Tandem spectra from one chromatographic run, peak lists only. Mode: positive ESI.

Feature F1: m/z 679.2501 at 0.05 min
105.035 2
337.103 43
338.108 10
365.134 100
366.139 15
367.137 6

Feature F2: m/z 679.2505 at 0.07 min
337.103 46
338.109 6
365.135 100
366.136 21
367.137 2

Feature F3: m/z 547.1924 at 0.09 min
233.078 25
337.103 100
338.107 18
339.115 4

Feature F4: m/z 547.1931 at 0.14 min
233.078 11
337.104 100
338.104 13
339.106 3

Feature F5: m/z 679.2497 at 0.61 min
337.104 56
338.107 11
339.111 2
365.135 100
366.138 18
367.136 3

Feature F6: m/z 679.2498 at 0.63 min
337.103 46
338.104 5
339.109 2
365.134 100
366.137 20
367.140 4

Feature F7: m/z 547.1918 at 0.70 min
233.077 18
234.082 3
337.104 100
338.106 12

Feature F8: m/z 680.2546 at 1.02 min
203.046 1
226.931 1
243.091 1
337.102 43
337.188 1
338.107 7
339.115 3
365.134 100
366.077 2
366.138 30
367.141 4
550.099 1
554.527 1
621.330 1

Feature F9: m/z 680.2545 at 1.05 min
243.095 1
337.056 1
337.103 43
338.105 7
339.105 2
365.136 100
366.135 19
367.140 5
644.731 1

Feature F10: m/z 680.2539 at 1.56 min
170.031 1
337.103 39
337.157 2
338.105 3
339.107 2
365.135 100
366.139 27
367.142 3
368.149 1
590.149 1
607.867 1

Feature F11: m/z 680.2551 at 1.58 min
244.097 1
298.957 1
311.075 1
337.104 40
338.107 12
339.113 2
365.134 100
366.138 26
367.137 4
456.799 1
460.887 1

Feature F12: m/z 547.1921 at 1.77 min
149.058 3
233.075 26
234.079 7
250.941 4
256.868 4
284.863 3
337.062 5
337.103 100
338.106 26
339.110 8
339.239 3
357.112 5
419.652 3
453.986 4

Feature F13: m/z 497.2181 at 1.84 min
149.066 8
177.047 7
183.096 6
262.111 12
263.055 8
331.210 6
337.104 100
338.103 20
346.987 7
365.133 12
368.989 7
381.331 7
386.989 7
391.002 7

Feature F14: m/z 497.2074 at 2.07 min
149.066 7
225.022 6
263.048 6
263.965 7
289.975 9
300.839 11
308.989 6
311.096 6
324.964 6
336.007 6
337.104 100
338.103 40
368.962 9
451.029 6

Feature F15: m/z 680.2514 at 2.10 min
243.101 2
244.102 1
337.104 50
337.174 1
338.109 11
339.110 3
365.134 100
366.140 18
367.144 2
367.183 2
411.121 1
418.066 1
501.655 1
535.145 1

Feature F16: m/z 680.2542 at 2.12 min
157.085 1
243.096 2
337.105 57
337.158 2
338.107 13
339.115 1
364.981 1
365.021 1
365.087 2
365.135 100
366.140 34
367.141 4
383.082 2
577.113 1

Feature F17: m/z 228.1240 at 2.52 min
77.037 6
77.061 6
105.033 100
106.037 11
112.921 5
136.044 7
149.059 36
160.988 10
165.996 5
178.999 4
197.009 7
199.043 6
202.012 5
215.023 23

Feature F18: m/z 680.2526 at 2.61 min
243.097 2
337.056 2
337.103 45
338.107 9
339.111 2
365.134 100
366.139 23
367.146 2

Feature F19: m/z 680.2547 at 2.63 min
243.098 2
337.105 35
338.105 8
339.114 2
365.134 100
366.138 27
366.182 2
367.139 3

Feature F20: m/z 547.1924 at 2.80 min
177.086 2
192.042 2
219.032 2
233.081 15
265.039 2
266.989 2
272.039 2
327.068 2
337.104 100
337.735 2
338.109 22
340.125 2
370.093 2
508.952 2

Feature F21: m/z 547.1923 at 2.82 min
167.074 3
189.049 2
233.077 14
243.080 2
244.107 2
284.163 2
285.062 3
291.153 2
337.102 100
338.108 18
339.110 3
365.131 2
390.043 2
400.970 2

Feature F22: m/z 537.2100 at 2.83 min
117.091 3
121.018 4
149.061 8
183.086 3
223.092 13
225.110 7
307.030 4
325.199 5
326.202 3
337.104 100
338.108 17
339.114 9
365.131 9
377.037 3

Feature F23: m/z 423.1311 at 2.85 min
123.041 29
134.981 8
139.039 100
140.043 20
147.043 24
148.043 10
151.033 9
165.053 28
179.052 10
179.067 13
207.073 21
223.095 21
297.945 10
358.408 11

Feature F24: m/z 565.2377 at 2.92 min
112.990 5
139.039 6
227.017 4
251.124 100
252.132 11
253.132 4
323.045 5
329.024 4
337.103 22
338.109 6
347.057 5
365.136 45
366.136 7
446.109 5

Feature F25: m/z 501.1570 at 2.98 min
103.038 8
164.061 9
185.080 15
187.089 9
199.079 7
267.055 7
285.081 7
291.085 8
299.128 7
317.087 14
325.060 8
338.110 12
339.065 7
501.160 100

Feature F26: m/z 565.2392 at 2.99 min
149.058 3
193.079 3
223.013 3
245.034 4
251.123 100
251.172 3
252.128 12
277.021 4
327.012 3
337.064 3
337.102 34
338.103 3
345.138 3
365.133 12

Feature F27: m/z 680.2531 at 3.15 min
337.103 39
338.107 11
339.107 1
365.135 100
366.136 23
367.138 3

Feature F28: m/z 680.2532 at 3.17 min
243.096 1
337.104 52
338.106 7
365.134 100
365.196 2
366.138 23
367.144 2

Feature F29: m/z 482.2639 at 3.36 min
141.015 8
146.106 8
184.107 6
194.088 6
233.160 7
249.114 9
267.150 22
268.156 7
289.993 8
300.192 7
337.107 12
338.113 8
465.217 7
482.264 100

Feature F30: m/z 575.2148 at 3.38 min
109.099 6
167.071 6
233.078 8
249.109 10
261.107 15
263.087 6
263.134 7
265.139 5
337.102 100
338.108 15
365.134 100
366.142 17
383.011 5
575.210 31

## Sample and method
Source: Homo sapiens
Mass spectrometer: maXis
Study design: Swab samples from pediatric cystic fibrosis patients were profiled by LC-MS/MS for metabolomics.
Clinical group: pediatric cystic fibrosis
Method: maXis LC-MS/MS
Study: Pediatric CF samples
